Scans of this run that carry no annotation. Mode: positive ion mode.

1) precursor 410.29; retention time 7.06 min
- ABUNDANT: 149.0596 227.2001
- LOW ABUNDANCE: 105.0337

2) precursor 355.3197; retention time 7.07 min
- ABUNDANT: 109.1013 111.1171
- LESS ABUNDANT: 121.1010 123.1167 133.1011 135.1170 147.1167 161.1328 169.1582 308.8999

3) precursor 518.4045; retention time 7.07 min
- ABUNDANT: 227.1273 313.2731
- LESS ABUNDANT: 125.0961 189.1119 245.1380 483.3674
- LOW ABUNDANCE: 107.0858 109.1015 171.1012 239.2363

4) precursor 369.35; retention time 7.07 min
- ABUNDANT: 109.1014 135.1167 147.1166 161.1322 369.3510
- LESS ABUNDANT: 121.1012 123.1169 149.1324 175.1479 215.1792

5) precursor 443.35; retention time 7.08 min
- ABUNDANT: 107.0858 109.1014 121.1012 135.1166 149.1324 163.1481 177.1635 191.1792 443.3502
- LESS ABUNDANT: 425.3341

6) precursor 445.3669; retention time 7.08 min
- ABUNDANT: 107.0857 109.1012 121.1011 269.1901 409.3467 427.3582
- LESS ABUNDANT: 111.1168 133.1008 145.1007 173.0963

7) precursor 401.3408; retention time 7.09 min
- ABUNDANT: 109.1014 121.1009 135.1167 365.3211 383.3312 401.3401
- LESS ABUNDANT: 107.0857 147.1165 163.1476 275.2722

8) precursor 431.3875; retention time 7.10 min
- ABUNDANT: 395.3668 413.3774
- LESS ABUNDANT: 159.1166
- LOW ABUNDANCE: 109.1013 133.1011 147.1165 161.1321 173.1321 187.1478 213.1633

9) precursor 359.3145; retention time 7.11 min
- ABUNDANT: 109.1014 341.3051
- LESS ABUNDANT: 111.1173 123.1166 137.1325 285.2779
- LOW ABUNDANCE: 103.0753 125.1324 135.1164

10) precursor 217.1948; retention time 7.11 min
- ABUNDANT: 217.1947
- LESS ABUNDANT: 107.0858 109.1014 119.0856 121.1012 123.1169 133.1011 147.1166 161.1323
- LOW ABUNDANCE: 105.0701

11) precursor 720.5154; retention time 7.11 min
- ABUNDANT: 115.0867
- LESS ABUNDANT: 351.2997
- LOW ABUNDANCE: 141.0657 223.0746 240.1013 333.2893 369.3107 459.2882 476.3141 477.2981

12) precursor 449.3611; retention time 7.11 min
- ABUNDANT: 367.3351 413.3409
- LESS ABUNDANT: 109.1015 135.1168 147.1167 149.1324 187.1479 227.1785 241.1942 385.3454

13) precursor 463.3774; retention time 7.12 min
- ABUNDANT: 107.0857 109.1014 121.1012 135.1167 147.1165 149.1322 159.1166 191.1063 343.3351 427.3559

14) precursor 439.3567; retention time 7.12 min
- ABUNDANT: 439.3578
- LESS ABUNDANT: 107.0857 109.1013 119.0856 121.1012 123.1168 137.1323 173.1321 235.1687 421.3467

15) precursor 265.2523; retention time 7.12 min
- ABUNDANT: 247.2415 265.2520
- LESS ABUNDANT: 107.0860 109.1014 111.1170 121.1012 123.1168 135.1167 149.1324 163.1479

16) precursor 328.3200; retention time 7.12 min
- ABUNDANT: 100.0761 109.1014 111.0806 111.1171 121.1013 135.1166 149.1322 310.3099
- LESS ABUNDANT: 107.0858 114.0915

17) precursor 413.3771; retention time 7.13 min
- ABUNDANT: 395.3666
- LESS ABUNDANT: 145.1009 147.1166 159.1166 161.1322 173.1322 201.1633 213.1634 255.2101 413.3790

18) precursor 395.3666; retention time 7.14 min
- ABUNDANT: 159.1166 395.3666
- LESS ABUNDANT: 105.0701 109.1014 133.1010 145.1009 147.1166 161.1321 173.1322 255.2103

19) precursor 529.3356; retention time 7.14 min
- ABUNDANT: 251.0546
- LESS ABUNDANT: 151.0752 195.0651 223.0597 269.0651
- LOW ABUNDANCE: 153.0179 197.0808 227.0907 251.1264 279.1223

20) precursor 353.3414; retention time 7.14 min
- ABUNDANT: 107.0858 109.1014 121.1012 135.1169 149.1325
- LESS ABUNDANT: 111.1171 123.1175 125.0959 139.1114 163.1480

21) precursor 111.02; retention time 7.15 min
- ABUNDANT: 102.9564

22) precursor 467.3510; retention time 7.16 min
- ABUNDANT: 175.1478 187.1478 201.1634 269.2258
- LESS ABUNDANT: 109.1014 123.1168 151.1115 189.1635 407.3301 467.3498

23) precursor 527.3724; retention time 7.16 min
- ABUNDANT: 151.1116 175.1479 187.1479 201.1635 269.2259
- LESS ABUNDANT: 109.1014 123.1169 189.1634 215.1791 407.3305

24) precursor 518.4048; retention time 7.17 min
- ABUNDANT: 227.1274 313.2731
- LESS ABUNDANT: 125.0961 171.1012 189.1120 245.1378 483.3672
- LOW ABUNDANCE: 107.0857 109.1014 239.2367

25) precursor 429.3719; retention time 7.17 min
- ABUNDANT: 393.3511 411.3622 429.3741
- LESS ABUNDANT: 109.1014 133.1012 135.1166 145.1010 157.1009 159.1166 253.1945

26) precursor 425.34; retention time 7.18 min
- ABUNDANT: 107.0858 109.1014 121.1012 135.1167 147.1166 203.1792 425.3352
- LESS ABUNDANT: 123.1169 149.1323 189.1634

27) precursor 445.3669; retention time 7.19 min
- ABUNDANT: 109.1014 145.1010 269.1895 287.2001 391.3350 409.3460 427.3564
- LESS ABUNDANT: 107.0858 121.1012 135.1166

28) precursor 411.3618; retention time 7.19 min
- ABUNDANT: 393.3513 411.3634
- LESS ABUNDANT: 109.1014 121.1013 133.1010 145.1010 157.1010 159.1167 161.1322 253.1945

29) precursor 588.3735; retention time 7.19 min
- ABUNDANT: 237.0025 255.0130
- LESS ABUNDANT: 209.0078
- LOW ABUNDANCE: 165.0179 190.9969

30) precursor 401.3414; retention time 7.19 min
- ABUNDANT: 109.1013 135.1166 275.2727 383.3298 401.3403
- LESS ABUNDANT: 107.0855 121.1012 149.1322 163.1479 365.3202

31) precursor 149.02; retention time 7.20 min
- ABUNDANT: 105.0337 149.0232
- LESS ABUNDANT: 121.0284
- LOW ABUNDANCE: 107.0857 121.1012 131.0491

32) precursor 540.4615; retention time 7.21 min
- ABUNDANT: 138.0911 156.1017 522.4511
- LESS ABUNDANT: 126.0913 139.0752 174.1122 540.4604
- LOW ABUNDANCE: 110.0964 120.0809 121.0648

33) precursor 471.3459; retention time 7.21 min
- ABUNDANT: 231.2103 471.3494
- LESS ABUNDANT: 107.0857 109.1013 121.1012 123.1169 135.1167 147.1166 149.1324 161.1323

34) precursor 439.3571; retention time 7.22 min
- ABUNDANT: 439.3633
- LESS ABUNDANT: 109.1014 121.1013 123.1168 135.1170 421.3474
- LOW ABUNDANCE: 107.0858 161.1323 189.1639 203.1788

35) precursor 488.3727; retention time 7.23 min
- ABUNDANT: 231.2105 471.3457
- LESS ABUNDANT: 109.1013 121.1009 425.3408
- LOW ABUNDANCE: 107.0859 149.1325 217.1942 375.2509 453.3346

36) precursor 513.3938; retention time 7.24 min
- ABUNDANT: 203.1791
- LESS ABUNDANT: 189.1635 191.1791
- LOW ABUNDANCE: 119.0855 135.1166 175.1479 201.1635 217.1947 231.2102 393.3505

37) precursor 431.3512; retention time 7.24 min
- ABUNDANT: 135.1167 275.2730
- LESS ABUNDANT: 107.0858 109.1013 121.1011 149.1323 163.1478 177.1636 287.2003 413.3352

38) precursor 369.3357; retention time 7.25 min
- ABUNDANT: 109.1013 111.1171 123.1171
- LESS ABUNDANT: 107.0858 121.1012 125.1327 135.1164 137.1325 147.1164 149.1324

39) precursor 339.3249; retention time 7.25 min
- ABUNDANT: 109.1012 121.1012 135.1167 149.1322 163.1483
- LESS ABUNDANT: 107.0856 111.1170 139.1115 177.1632 303.3037

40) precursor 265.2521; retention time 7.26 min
- ABUNDANT: 109.1013 121.1012 135.1167 149.1322 247.2417 265.2521
- LESS ABUNDANT: 107.0857 111.1170 123.1166 163.1476

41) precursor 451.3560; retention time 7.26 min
- ABUNDANT: 187.1479 201.1635 203.1792 391.3351
- LESS ABUNDANT: 109.1014 121.1012 175.1479 189.1636 215.1791 241.1946

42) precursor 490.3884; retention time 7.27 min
- ABUNDANT: 205.1947 427.3562
- LESS ABUNDANT: 109.1012 217.1946
- LOW ABUNDANCE: 121.1012 149.1324 153.0907 223.1691 231.2100 331.2623

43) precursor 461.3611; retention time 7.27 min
- ABUNDANT: 153.0907 397.3453 415.3561 425.3401 443.3504
- LESS ABUNDANT: 107.0857 109.1014 135.1166 379.3339 398.3542

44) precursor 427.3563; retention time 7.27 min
- ABUNDANT: 109.1013 121.1012 205.1947 427.3564
- LESS ABUNDANT: 107.0857 123.1168 135.1166 137.1323 149.1322 217.1946

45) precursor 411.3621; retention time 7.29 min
- ABUNDANT: 159.1166 393.3516 411.3617
- LESS ABUNDANT: 109.1014 121.1012 123.1168 147.1167 161.1322 173.1322 199.1478

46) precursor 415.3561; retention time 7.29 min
- ABUNDANT: 109.1014 379.3359 397.3452 415.3557
- LESS ABUNDANT: 107.0857 111.1169 123.1166 135.1165 147.1165 159.1160

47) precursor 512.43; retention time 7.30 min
- ABUNDANT: 138.0912 156.1016 494.4193
- LESS ABUNDANT: 126.0914 139.0753 174.1123 512.4351
- LOW ABUNDANCE: 110.0967 121.0649 203.1789

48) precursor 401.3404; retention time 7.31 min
- ABUNDANT: 401.3404
- LESS ABUNDANT: 109.1014 261.1843 291.2676 365.3198 383.3296
- LOW ABUNDANCE: 121.1011 133.1011 161.1317 175.1115

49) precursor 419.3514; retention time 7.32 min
- ABUNDANT: 133.1011 341.3197 359.3300 401.3399
- LESS ABUNDANT: 109.1014 187.1478 201.1633 229.1942 243.2108 301.2878

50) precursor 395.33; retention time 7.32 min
- ABUNDANT: 133.1011 145.1010 147.1166 159.1166
- LESS ABUNDANT: 105.0702 107.0858 109.1015 173.1323 199.1477 213.1637

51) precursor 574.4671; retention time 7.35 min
- ABUNDANT: 154.0860 172.0965 538.4451
- LESS ABUNDANT: 136.0756 137.0596 142.0861 155.0700 190.1071 556.4564
- LOW ABUNDANCE: 520.4345

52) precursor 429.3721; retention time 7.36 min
- ABUNDANT: 393.3510 411.3621
- LESS ABUNDANT: 109.1014 135.1165 145.1008 147.1166 157.1010 159.1166 253.1947 429.3758

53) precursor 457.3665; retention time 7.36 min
- ABUNDANT: 439.3563
- LESS ABUNDANT: 137.1323 175.1477 243.2102 301.2157 411.3615
- LOW ABUNDANCE: 123.1168 303.2311 393.3507 421.3456

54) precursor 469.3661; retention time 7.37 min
- ABUNDANT: 137.1323 469.3686
- LESS ABUNDANT: 109.1013 121.1012 123.1169 173.1325 189.1635 201.1637 351.3046 409.3458

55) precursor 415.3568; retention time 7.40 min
- ABUNDANT: 397.3455 415.3564
- LESS ABUNDANT: 107.0855 109.1014 379.3358
- LOW ABUNDANCE: 123.1167 133.1007 135.1167 147.1169 159.1162

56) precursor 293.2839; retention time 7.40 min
- ABUNDANT: 135.1167
- LESS ABUNDANT: 107.0857 109.1013 121.1013 149.1325 151.1114 163.1479
- LOW ABUNDANCE: 123.1169 137.1324 177.1635

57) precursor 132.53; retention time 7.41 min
- ABUNDANT: 117.9596
- LESS ABUNDANT: 105.0699 118.9676
- LOW ABUNDANCE: 115.9641

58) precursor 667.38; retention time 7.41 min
- ABUNDANT: 169.0127 187.0236 197.0077
- LESS ABUNDANT: 141.0182 151.0025 211.0935 215.0184 225.0753 233.0289
- LOW ABUNDANCE: 271.0821

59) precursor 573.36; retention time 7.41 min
- ABUNDANT: 257.0285
- LOW ABUNDANCE: 133.0859 165.0183 183.0284 211.0235 239.0188 411.3602 555.4372

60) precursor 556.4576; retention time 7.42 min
- ABUNDANT: 138.0912 151.1116 227.1279 293.2098 313.2727
- LESS ABUNDANT: 135.1169 156.1016 163.1106 538.4446
- LOW ABUNDANCE: 174.1127

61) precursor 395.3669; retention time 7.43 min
- ABUNDANT: 145.1009 159.1166 395.3676
- LESS ABUNDANT: 105.0701 107.0857 109.1013 133.1011 147.1166 161.1324 173.1321

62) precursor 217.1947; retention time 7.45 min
- ABUNDANT: 217.1947
- LESS ABUNDANT: 107.0857 109.1014 121.1013 135.1167 147.1166 161.1322
- LOW ABUNDANCE: 119.0857 123.1170 133.1012

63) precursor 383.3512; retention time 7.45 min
- ABUNDANT: 109.1013 111.1170
- LESS ABUNDANT: 107.0859 121.1010 123.1168 133.1012 135.1166 137.1326 147.1168 161.1323

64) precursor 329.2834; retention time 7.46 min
- ABUNDANT: 109.1014 121.1015 133.1011 175.1480 189.1635 207.1741 311.2722 329.2815
- LESS ABUNDANT: 123.1169 135.1172

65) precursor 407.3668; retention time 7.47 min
- ABUNDANT: 149.1323 203.1791 407.3669
- LESS ABUNDANT: 107.0857 109.1014 121.1013 123.1169 161.1321 269.2259 271.2414

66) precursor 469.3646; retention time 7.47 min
- ABUNDANT: 469.3659
- LESS ABUNDANT: 123.1169 137.1324
- LOW ABUNDANCE: 109.1014 149.1327 171.1164 173.1323 201.1634 351.3041 409.3461

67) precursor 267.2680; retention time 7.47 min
- ABUNDANT: 109.1014
- LESS ABUNDANT: 111.1171 123.1167
- LOW ABUNDANCE: 137.1322

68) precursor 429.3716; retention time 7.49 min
- ABUNDANT: 411.3615 429.3713
- LESS ABUNDANT: 109.1015 121.1012 133.1010 147.1165 157.1008 159.1166 303.2678 393.3514

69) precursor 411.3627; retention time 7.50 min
- ABUNDANT: 109.1014 159.1166 393.3517 411.3635
- LESS ABUNDANT: 133.1012 147.1168 161.1321 173.1324 199.1478 253.1944

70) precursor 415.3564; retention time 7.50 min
- ABUNDANT: 415.3558
- LESS ABUNDANT: 109.1013 121.0649 161.0959 379.3358 397.3460
- LOW ABUNDANCE: 123.1173 133.1013 159.1166 175.1113

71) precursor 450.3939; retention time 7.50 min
- ABUNDANT: 415.3563
- LESS ABUNDANT: 397.3459
- LOW ABUNDANCE: 121.0649 161.0957 257.1895 339.3040 355.3355 357.3151 369.3506 379.3353

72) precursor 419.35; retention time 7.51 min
- ABUNDANT: 107.0859 109.1014 133.1010 179.1062 401.3402
- LESS ABUNDANT: 105.0701 123.1170 135.1167 261.1845 383.3307

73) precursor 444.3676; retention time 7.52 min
- ABUNDANT: 125.0597 143.0701
- LESS ABUNDANT: 109.1014
- LOW ABUNDANCE: 111.1170 115.0755 123.1168 137.1323 267.2677

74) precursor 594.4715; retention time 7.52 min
- ABUNDANT: 397.3823
- LESS ABUNDANT: 109.1013 135.1167 147.1166 161.1321 175.1478
- LOW ABUNDANCE: 149.1321 189.1643 203.1794 243.2104

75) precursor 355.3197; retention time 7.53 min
- ABUNDANT: 309.3145
- LESS ABUNDANT: 109.1014 111.1170
- LOW ABUNDANCE: 123.1170 133.1009 137.1324 141.1269 147.1165 161.1326 308.9001

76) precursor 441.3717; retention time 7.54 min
- ABUNDANT: 109.1014 203.1791 423.3626
- LESS ABUNDANT: 107.0858 121.1013 135.1167 163.1478 177.1634 191.1790 205.1587

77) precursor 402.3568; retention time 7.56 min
- ABUNDANT: 129.0909
- LESS ABUNDANT: 111.0806 118.0498 342.2997
- LOW ABUNDANCE: 109.1013 296.2947 312.2885 324.2893 366.3224 384.3320

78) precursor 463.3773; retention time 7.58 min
- ABUNDANT: 109.1012 409.3453 427.3569
- LESS ABUNDANT: 111.1170 123.1168 135.1167 145.1011 191.1065 381.3513 399.3607

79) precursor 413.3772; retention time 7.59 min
- ABUNDANT: 159.1166 395.3666
- LESS ABUNDANT: 133.1011 145.1010 147.1166 161.1322 173.1322 199.1478 213.1634 255.2102

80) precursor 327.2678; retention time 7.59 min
- ABUNDANT: 107.0858 109.1014 121.1012 133.1010 175.1478 205.1583 327.2680
- LESS ABUNDANT: 119.0856 201.1633 241.1943

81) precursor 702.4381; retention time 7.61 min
- ABUNDANT: 295.0078
- LESS ABUNDANT: 223.0233 249.0024 267.0129 313.0182
- LOW ABUNDANCE: 177.0176 221.0077 251.0175 276.9972

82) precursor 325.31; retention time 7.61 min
- ABUNDANT: 107.0857 109.1013 121.1013 125.0959 135.1166 139.1114 149.1323 153.1271 163.1479
- LESS ABUNDANT: 177.1634

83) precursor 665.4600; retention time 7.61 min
- ABUNDANT: 665.4606
- LESS ABUNDANT: 211.0939 409.2182 477.3548 505.3495
- LOW ABUNDANCE: 125.0961 183.0985 227.1270 249.1090 455.3726

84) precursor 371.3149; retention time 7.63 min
- ABUNDANT: 101.0600 111.0442 129.0546
- LESS ABUNDANT: 147.0650

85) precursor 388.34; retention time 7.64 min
- ABUNDANT: 111.0443 129.0546
- LESS ABUNDANT: 101.0600 147.0650

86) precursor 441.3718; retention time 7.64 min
- ABUNDANT: 109.1014 423.3618
- LESS ABUNDANT: 121.1012 123.1169 135.1168 201.1636 231.2103 269.2257 405.3506 441.3711

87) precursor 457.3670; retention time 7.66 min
- ABUNDANT: 109.1013 121.1012 311.2723 405.3510 423.3611
- LESS ABUNDANT: 107.0857 123.1169 135.1168 161.1323 457.3649

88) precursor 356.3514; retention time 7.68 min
- ABUNDANT: 109.1012 111.1169 114.0916 121.1012 135.1167 338.3415
- LESS ABUNDANT: 100.0760 107.0859 125.0960 149.1323

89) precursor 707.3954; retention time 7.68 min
- ABUNDANT: 707.3898
- LESS ABUNDANT: 577.2601 651.3337
- LOW ABUNDANCE: 475.1922 505.2780 521.1957 595.2743 605.3298 607.3448 633.3246

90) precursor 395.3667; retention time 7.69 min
- ABUNDANT: 145.1009 159.1167 395.3675
- LESS ABUNDANT: 105.0702 107.0859 109.1014 133.1011 147.1166 161.1321 173.1323

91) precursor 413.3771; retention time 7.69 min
- ABUNDANT: 159.1166 395.3679
- LESS ABUNDANT: 109.1013 133.1010 145.1010 147.1166 161.1322 173.1322 213.1633 413.3746

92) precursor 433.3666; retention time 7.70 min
- ABUNDANT: 109.1013 147.1164 179.1064 207.1377 221.1530 233.1532 261.1841 275.2003 415.3565
- LESS ABUNDANT: 121.1011

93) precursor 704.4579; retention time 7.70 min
- ABUNDANT: 297.0234
- LESS ABUNDANT: 225.0390 315.0339
- LOW ABUNDANCE: 179.0334 207.0282 251.0186 269.0288

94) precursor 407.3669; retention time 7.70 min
- ABUNDANT: 109.1014 121.1011 123.1170 133.1011 147.1164 149.1322 203.1791
- LESS ABUNDANT: 107.0856 119.0854 161.1324

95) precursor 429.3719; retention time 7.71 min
- ABUNDANT: 393.3508 411.3615
- LESS ABUNDANT: 109.1015 157.1010 159.1165 175.1114 199.1478 211.1479 253.1946 429.3719

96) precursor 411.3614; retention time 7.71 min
- ABUNDANT: 393.3510 411.3627
- LESS ABUNDANT: 157.1010 159.1166 211.1478 253.1943
- LOW ABUNDANCE: 109.1015 147.1166 197.1321 199.1479

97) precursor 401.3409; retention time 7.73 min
- ABUNDANT: 135.1167 275.2729 401.3408
- LESS ABUNDANT: 109.1014 121.1012 149.1323 163.1480 177.1635 243.1737 273.2571

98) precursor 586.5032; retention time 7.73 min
- ABUNDANT: 277.2155
- LESS ABUNDANT: 109.1014 125.0960 135.1167 149.1323 151.1111 161.1318 189.1120 295.2248
- LOW ABUNDANCE: 107.0856

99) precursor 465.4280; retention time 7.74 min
- ABUNDANT: 424.3259
- LESS ABUNDANT: 465.4263
- LOW ABUNDANCE: 109.1015 423.3249

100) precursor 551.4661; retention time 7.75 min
- ABUNDANT: 109.1014 125.0961 277.2159
- LESS ABUNDANT: 107.0857 123.1169 133.1010 147.1166 149.1324 165.1272 295.2261

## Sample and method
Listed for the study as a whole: Homo sapiens, Felis catus
Acquired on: qExactive
Extract: 70% methanol swab extract
Method: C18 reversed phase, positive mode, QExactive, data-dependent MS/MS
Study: Fermentation Festival Samples GNPS
